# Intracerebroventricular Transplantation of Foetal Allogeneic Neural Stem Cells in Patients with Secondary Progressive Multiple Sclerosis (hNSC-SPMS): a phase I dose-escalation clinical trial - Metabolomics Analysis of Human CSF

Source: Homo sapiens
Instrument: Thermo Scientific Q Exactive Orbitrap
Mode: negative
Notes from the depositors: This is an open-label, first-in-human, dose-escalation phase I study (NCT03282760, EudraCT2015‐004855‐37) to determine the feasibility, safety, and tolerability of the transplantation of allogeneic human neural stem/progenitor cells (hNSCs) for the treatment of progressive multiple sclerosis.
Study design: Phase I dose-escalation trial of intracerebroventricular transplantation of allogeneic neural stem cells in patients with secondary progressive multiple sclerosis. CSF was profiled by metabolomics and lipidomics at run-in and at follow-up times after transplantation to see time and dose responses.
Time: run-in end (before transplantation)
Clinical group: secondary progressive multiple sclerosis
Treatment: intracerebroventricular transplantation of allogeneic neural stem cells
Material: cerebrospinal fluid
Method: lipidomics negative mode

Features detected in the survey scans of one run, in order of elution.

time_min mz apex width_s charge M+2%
0.81 307.1780 7.6e3 4 - -
0.81 145.0511 1.6e4 37 - -
0.81 233.1405 1.1e4 29 - -
0.81 255.8664 8.4e3 10 - -
0.82 191.0821 3.7e4 67 - -
0.82 257.1407 9.8e3 21 - -
0.82 258.1250 8.7e3 5 - -
0.82 230.0935 9.2e3 13 - -
0.82 218.1046 8.5e3 9 - -
0.83 211.1337 1.1e4 31 - -
0.83 142.0400 9.6e3 7 - -
0.83 161.0823 8.8e3 20 - -
0.83 214.1891 8.4e3 6 - -
0.83 190.0617 8.2e3 9 - -
0.83 183.0666 7.7e3 5 - -
0.84 232.1202 1.3e4 22 - -
0.84 179.0707 1.2e4 37 - -
0.84 235.1089 1.2e4 31 - -
0.84 243.0359 1.2e4 6 - -
0.84 317.0372 1.0e4 17 - -
0.84 351.0165 1.0e4 16 - -
0.84 189.1239 9.8e3 24 - -
0.84 346.0562 9.6e3 10 - -
0.84 174.9917 8.6e3 8 - -
0.84 272.1513 8.6e3 13 - -
0.84 281.1874 8.5e3 6 - -
0.84 154.1058 7.2e3 5 - -
0.84 127.0865 3.8e4 52 - -
0.84 197.0928 3.5e4 87 - -
0.84 135.0553 2.8e4 66 - -
0.84 184.1085 1.2e4 39 - -
0.84 221.0930 7.9e3 9 - -
0.84 188.8841 6.5e3 5 - -
0.85 158.8923 7.8e4 44 - -
0.85 247.1453 8.4e3 5 - -
0.85 274.1314 7.4e3 8 - -
0.85 164.0902 6.6e3 3 - -
0.85 596.1020 6.4e3 3 - -
0.86 189.0664 1.0e4 10 - -
0.87 152.9672 1.0e4 7 - -
0.87 192.8820 9.3e3 20 - -
0.87 252.8655 1.1e4 14 - -
0.87 231.1139 7.7e3 5 - -
0.87 300.9534 7.4e3 5 - -
0.88 523.0808 8.5e3 5 - -
0.88 195.1386 6.3e3 4 - -
0.89 195.0771 1.5e4 40 - -
0.89 256.1304 8.8e3 15 - -
0.89 276.1467 8.3e3 7 - -
0.89 232.1554 7.8e3 12 - -
0.89 596.1214 6.8e3 5 - -
0.89 204.9035 4.9e4 54 - -
0.89 177.0771 3.1e4 31 - -
0.89 198.0772 9.6e3 13 - -
0.89 466.1122 9.2e3 5 - -
0.89 183.1385 8.1e3 5 - -
0.89 299.1516 7.5e3 3 - -
0.90 623.0013 8.3e3 4 - -
0.91 165.0773 1.0e4 22 - -
0.91 253.1197 9.4e3 20 - -
0.91 194.1294 9.1e3 16 - -
0.91 197.1179 8.2e3 5 - -
0.91 201.1241 6.5e3 4 - -
0.91 150.0663 1.0e5 52 - -
0.91 202.9029 3.5e4 59 - -
0.91 320.1983 8.5e3 11 - -
0.91 288.1821 8.4e3 15 - -
0.91 204.1237 8.2e3 12 - -
0.91 276.9920 7.5e3 7 - -
0.91 246.1357 7.4e3 4 - -
0.92 131.0353 1.2e4 38 - -
0.92 291.1469 1.0e4 12 - -
0.92 198.0880 7.8e3 6 - -
0.92 200.0929 7.8e3 8 - -
0.93 187.1334 8.9e3 7 - -
0.93 524.1359 8.8e3 8 - -
0.93 188.8841 7.6e3 3 - -
0.94 189.0664 9.3e3 11 - -
0.94 293.1763 9.1e3 3 - -
0.94 209.1041 8.7e3 8 - -
0.94 161.8848 8.1e3 4 - -
0.94 207.0772 7.7e3 4 - -
0.94 198.9050 2.8e4 40 - -
0.94 254.8652 1.5e4 29 - -
0.94 191.8832 1.1e4 19 - -
0.95 255.8664 9.0e3 11 - -
0.95 276.1357 8.6e3 9 - -
0.95 163.0505 8.6e3 10 - -
0.95 327.1931 8.2e3 21 - -
0.95 145.0860 7.0e3 4 - -
0.96 134.0600 9.0e3 8 - -
0.96 230.1300 8.8e3 3 - -
0.96 184.1166 8.5e3 7 - -
0.96 201.1130 8.1e3 9 - -
0.96 252.1720 7.1e3 2 - -
0.96 191.1014 7.1e3 5 - -
0.96 146.0237 9.7e3 13 - -
0.96 239.2016 8.4e3 10 - -
0.96 167.0706 6.7e3 3 - -
0.97 194.8827 1.4e4 42 - -
0.97 270.2524 8.4e3 17 - -
0.97 175.0971 8.0e3 8 - -
0.97 133.0760 7.3e3 5 - -
0.98 188.0924 8.9e3 13 - -
0.98 303.1829 7.9e3 3 - -
0.98 212.0930 8.8e3 13 - -
0.98 209.0668 8.5e3 8 - -
0.98 231.1138 8.3e3 4 - -
0.99 272.8610 1.0e4 16 - -
1.00 244.1092 8.7e3 6 - -
1.00 329.0218 7.5e3 6 - -
1.00 174.8602 9.9e3 13 - -
1.00 183.1384 7.8e3 4 - -
1.00 237.0440 7.2e3 2 - -
1.01 298.1775 9.4e3 12 - -
1.01 178.8877 7.0e3 9 - -
1.01 186.0667 6.7e3 3 - -
1.02 195.1385 1.3e4 11 - -
1.02 255.0549 9.4e3 4 - -
1.02 399.0404 1.1e4 3 - -
1.02 209.0041 8.5e3 3 - -
1.02 244.9977 7.6e3 3 - -
1.02 255.1250 6.8e3 6 - -
1.03 320.0335 8.2e3 4 - -
1.04 655.1591 8.0e3 3 - -
1.04 284.0308 7.4e3 5 - -
1.04 151.0391 6.4e3 4 - -
1.05 308.1984 7.7e3 8 - -
1.05 164.0902 7.4e3 3 - -
1.05 256.8659 2.3e4 50 - -
1.05 207.0882 8.4e3 3 - -
1.06 149.0598 9.4e3 8 - -
1.06 197.1178 8.9e3 6 - -
1.06 159.1018 8.8e3 28 - -
1.06 198.0768 8.2e3 2 - -
1.07 671.0996 1.0e4 17 - -
1.07 176.8583 7.8e3 3 - -
1.07 134.0600 7.7e3 3 - -
1.07 244.1092 6.6e3 2 - -
1.09 140.0707 7.4e4 51 - -
1.09 146.9650 4.7e4 18 - -
1.09 238.8703 4.0e4 47 - -
1.09 237.8711 3.9e4 43 - -
1.09 139.0866 3.4e4 112 - -
1.09 267.1355 1.5e4 39 - -
1.09 187.0973 1.3e4 56 - -
1.09 243.1605 7.7e3 4 - -
1.10 280.1667 2.4e4 13 - -
1.10 253.8663 1.6e4 30 - -
1.10 203.9406 1.6e4 38 - -
1.10 255.1718 1.6e4 4 - -
1.10 320.1981 1.4e4 8 - -
1.10 138.0743 1.4e4 28 - -
1.10 375.0247 1.2e4 9 - -
1.10 291.1468 1.1e4 8 - -
1.11 143.0452 8.1e4 45 - -
1.11 222.9351 5.2e4 10 - -
1.11 381.9506 2.3e4 7 - -
1.11 238.9561 1.7e4 2 - -
1.11 200.1286 1.7e4 47 - -
1.11 178.8583 1.7e4 24 - -
1.11 139.0503 1.6e4 42 - -
1.11 202.1080 1.5e4 41 - -
1.11 322.1775 1.5e4 4 - -
1.11 134.0712 1.0e4 7 - -
1.11 321.0504 7.3e4 7 - -
1.11 261.0418 4.4e4 4 - -
1.11 397.9453 4.3e4 4 - -
1.11 202.9391 2.6e4 58 - -
1.11 236.8704 2.5e4 43 - -
1.11 382.9491 2.3e4 4 - -
1.11 200.9033 2.1e4 58 - -
1.11 396.9442 2.0e4 5 - -
1.11 233.1293 2.0e4 15 - -
1.11 212.1404 1.9e4 14 - -
1.11 323.0473 1.8e4 3 - -
1.11 402.9467 1.6e4 9 - -
1.11 310.1776 1.4e4 5 - -
1.12 239.4459 1.1e5 2 - -
1.12 195.1134 6.4e4 110 - -
1.12 151.0867 6.1e4 69 - -
1.12 384.9498 2.9e4 5 - -
1.12 133.0396 2.5e4 49 - -
1.12 283.0493 2.4e4 3 - -
1.12 227.1398 2.3e4 23 - -
1.12 237.0436 1.7e4 13 - -
1.12 143.0815 1.3e4 44 - -
1.12 145.0858 1.0e4 6 - -
1.12 167.0705 9.6e3 4 - -
1.12 154.1058 9.6e3 6 - -
1.12 209.1290 6.6e4 63 - -
1.12 223.1194 6.2e4 5 - -
1.12 194.9051 6.0e4 67 - -
1.12 400.9448 5.3e4 8 - -
1.12 198.9411 2.9e4 10 - -
1.12 150.0550 2.6e4 61 - -
1.12 157.0610 2.3e4 19 - -
1.12 206.1294 2.0e4 46 - -
1.12 179.1013 1.9e4 61 - -
1.12 200.1732 1.8e4 17 - -
1.12 192.9806 1.6e4 2 - -
1.12 182.1179 1.2e4 31 - -
1.12 174.9915 1.2e4 12 - -
1.12 132.9222 1.2e4 8 - -
1.12 134.0600 1.0e4 8 - -
1.12 144.0485 9.8e3 3 - -
1.13 275.1145 2.7e4 29 - -
1.13 206.9423 2.0e4 10 - -
1.13 378.9515 1.7e4 5 - -
1.13 268.1666 1.6e4 12 - -
1.13 581.1031 1.3e4 2 - -
1.13 178.8878 1.1e4 3 - -
1.13 182.8560 1.0e4 6 - -
1.13 372.0663 1.0e4 15 - -
1.14 240.8707 5.6e4 64 - -
1.14 262.1562 4.0e4 53 - -
1.14 199.1084 2.2e4 7 - -
1.14 142.0863 1.4e4 35 - -
1.14 165.0853 1.2e4 4 - -
1.14 351.0165 1.2e4 8 - -
1.14 185.0816 1.2e4 3 - -
1.14 141.0526 8.4e3 2 - -
1.15 156.8939 9.4e4 15 - -
1.15 138.0550 3.2e4 63 - -
1.15 266.1512 3.1e4 12 - -
1.15 263.1516 2.3e4 9 - -
1.15 238.1198 2.2e4 13 - -
1.15 306.1824 1.9e4 5 - -
1.15 238.1554 1.9e4 17 - -
1.15 242.1396 1.8e4 6 - -
1.15 174.8600 1.7e4 12 - -
1.15 183.1021 1.2e4 30 - -
1.15 198.1243 1.9e4 54 - -
1.15 270.2155 1.8e4 28 - -
1.15 294.1825 1.5e4 3 - -
1.15 160.9346 1.5e4 10 - -
1.15 191.1182 1.5e4 22 - -
1.15 231.1345 1.4e4 49 - -
1.16 161.8932 6.8e4 17 - -
1.16 223.1228 3.5e4 11 - -
1.16 189.1026 2.0e4 59 - -
1.16 254.8650 1.8e4 11 - -
1.16 179.0704 1.7e4 5 - -
1.16 175.1333 1.5e4 50 - -
1.16 167.1181 1.3e4 30 - -
1.16 189.1240 1.3e4 12 - -
1.16 149.0710 7.9e4 21 - -
1.16 183.0768 2.2e4 81 - -
1.16 144.1019 1.6e4 11 - -
1.16 233.1049 1.1e4 4 - -
1.17 143.0452 7.5e4 11 - -
1.17 234.8718 3.7e4 48 - -
1.17 242.8730 2.5e4 41 - -
1.17 191.1283 2.1e4 52 - -
1.17 185.0925 2.1e4 62 - -
1.17 327.1929 1.4e4 9 - -
1.17 218.0938 1.3e4 8 - -
1.17 155.0704 1.2e4 13 - -
1.18 157.1225 7.6e4 66 - -
1.18 185.1176 3.9e4 121 - -
1.18 202.1078 1.8e4 15 - -
1.18 166.0614 1.4e4 60 - -
1.18 299.0510 1.3e4 3 - -
1.18 130.0861 1.1e4 5 - -
1.18 183.1381 9.9e3 3 - -
1.18 169.0975 5.9e4 116 - -
1.18 203.9043 2.2e4 57 - -
1.18 234.9761 2.1e4 20 - -
1.18 272.1504 1.6e4 3 - -
1.18 253.8664 1.5e4 11 - -
1.18 214.1890 1.4e4 8 - -
1.18 134.8934 1.4e4 11 - -
1.18 270.2524 1.2e4 5 - -
1.18 445.2958 1.1e4 1 - -
1.19 137.0709 8.9e4 9 - -
1.19 167.0817 6.0e4 13 - -
1.19 260.1408 2.6e4 63 - -
1.19 671.0994 1.7e4 7 - -
1.19 215.1286 1.6e4 8 - -
1.19 244.1204 1.3e4 5 - -
1.19 239.2009 1.3e4 4 - -
1.19 365.0318 1.1e4 5 - -
1.19 128.0341 1.1e4 39 - -
1.19 207.1241 1.0e4 4 - -
1.19 186.0663 8.8e3 4 - -
1.20 301.0058 2.8e4 11 - -
1.20 322.0509 1.9e4 8 - -
1.20 159.1016 1.7e4 19 - -
1.20 282.9947 1.4e4 3 - -
1.20 313.1776 1.2e4 3 - -
1.20 170.0927 1.1e4 4 - -
1.20 186.1574 9.9e3 5 - -
1.20 221.0934 9.0e3 3 - -
1.20 239.8715 2.5e4 41 - -
1.20 216.1237 2.3e4 60 - -
1.20 171.0768 1.6e4 8 - -
1.20 160.9346 1.3e4 13 - -
1.20 146.0813 1.3e4 6 - -
1.20 288.1818 1.3e4 8 - -
1.21 270.1353 1.4e4 3 - -
1.21 237.1363 1.3e4 6 - -
1.22 159.0140 3.2e4 46 - -
1.22 306.1824 1.5e4 5 - -
1.22 173.0923 1.2e4 26 - -
1.22 174.0011 1.8e4 25 - -
1.22 142.0499 1.2e4 45 - -
1.22 259.1196 1.2e4 8 - -
1.23 238.8919 1.5e4 7 - -
1.23 126.0548 1.3e4 2 - -
1.23 240.1358 1.0e4 4 - -
1.23 237.1438 1.0e4 3 - -
1.23 200.0926 9.7e3 5 - -
1.24 163.0868 7.0e4 112 - -
1.24 175.0870 3.0e4 60 - -
1.24 226.1199 1.3e4 11 - -
1.24 301.1444 1.3e4 3 - -
1.24 182.8608 1.0e4 11 - -
1.25 185.1288 1.2e4 40 - -
1.25 296.1616 1.1e4 4 - -
1.25 160.0507 9.5e3 4 - -
1.25 199.0976 9.3e3 2 - -
1.25 183.1382 9.2e3 3 - -
1.25 270.8602 7.6e3 4 - -
1.26 277.1667 1.7e4 9 - -
1.26 281.1873 1.3e4 8 - -
1.26 524.1362 1.2e4 7 - -
1.26 197.1174 1.3e4 6 - -
1.27 264.1717 2.0e4 14 - -
1.27 273.1361 1.6e4 12 - -
1.27 272.8611 1.2e4 5 - -
1.27 144.1018 1.2e4 4 - -
1.27 198.0880 7.9e3 2 - -
1.28 159.8929 8.0e4 17 - -
1.28 257.1510 1.9e4 17 - -
1.28 179.1181 1.7e4 27 - -
1.28 248.5814 1.3e4 7 - -
1.28 341.2081 1.2e4 4 - -
1.28 292.1671 1.2e4 8 - -
1.28 176.0920 1.1e4 8 - -
1.28 192.8819 1.1e4 8 - -
1.28 201.1030 1.1e4 6 - -
1.28 150.0663 8.5e4 7 - -
1.28 267.1356 1.9e4 11 - -
1.28 134.0348 1.3e4 13 - -
1.28 138.0742 9.2e3 3 - -
1.28 655.1584 9.0e3 3 - -
1.28 134.0711 8.9e3 3 - -
1.29 238.6775 2.5e4 8 - -
1.29 265.1559 1.9e4 37 - -
1.29 285.0649 1.7e4 7 - -
1.29 182.1177 9.4e3 3 - -
1.30 257.1754 1.3e4 9 - -
1.30 155.0703 1.2e4 4 - -
1.30 329.0215 1.1e4 2 - -
1.30 204.1231 1.1e4 3 - -
1.30 158.0712 1.1e4 2 - -
1.30 133.0760 9.1e3 4 - -
1.30 154.0864 6.6e4 60 - -
1.30 184.0973 3.5e4 18 - -
1.30 308.1619 2.1e4 21 - -
1.30 131.0603 2.0e4 54 - -
1.30 145.0761 1.5e4 57 - -
1.30 167.1179 1.4e4 7 - -
1.30 128.0340 1.3e4 11 - -
1.30 396.9438 1.3e4 3 - -
1.30 135.0440 1.2e4 18 - -
1.30 167.0704 1.1e4 3 - -
1.30 145.0858 8.5e3 3 - -
1.31 595.1003 3.1e4 4 - -
1.31 241.1558 2.2e4 32 - -
1.31 499.0908 1.3e4 6 - -
1.31 170.0928 1.1e4 5 - -
1.31 182.1009 1.1e4 1 - -
1.31 421.1874 9.1e3 3 - -
1.31 165.0853 8.9e3 4 - -
1.31 202.1439 8.1e3 3 - -
1.32 497.1676 3.1e4 22 - -
1.32 399.9449 2.7e4 16 - -
1.32 158.9381 2.7e4 64 - -
1.32 402.9473 1.3e4 5 - -
1.32 163.0604 1.2e4 11 - -
1.32 308.1980 1.1e4 5 - -
1.32 237.1239 2.4e4 14 - -
1.32 251.1403 2.0e4 60 - -
1.32 274.1567 1.8e4 11 - -
1.32 381.9506 1.8e4 3 - -
1.32 249.1239 1.5e4 11 - -
1.32 131.0352 1.4e4 7 - -
1.32 253.1198 1.1e4 4 - -
1.32 160.0871 1.1e4 7 - -
1.33 447.1346 5.4e4 5 - -
1.33 156.0657 2.2e4 10 - -
1.33 214.1444 2.0e4 22 - -
1.33 126.0548 1.3e4 9 - -
1.33 184.1082 1.3e4 3 - -
1.33 196.1337 1.1e4 9 - -
1.33 137.0708 8.8e4 2 - -
1.33 202.0290 4.5e4 17 - -
1.33 522.0835 1.7e4 23 - -
1.33 281.1873 1.6e4 8 - -
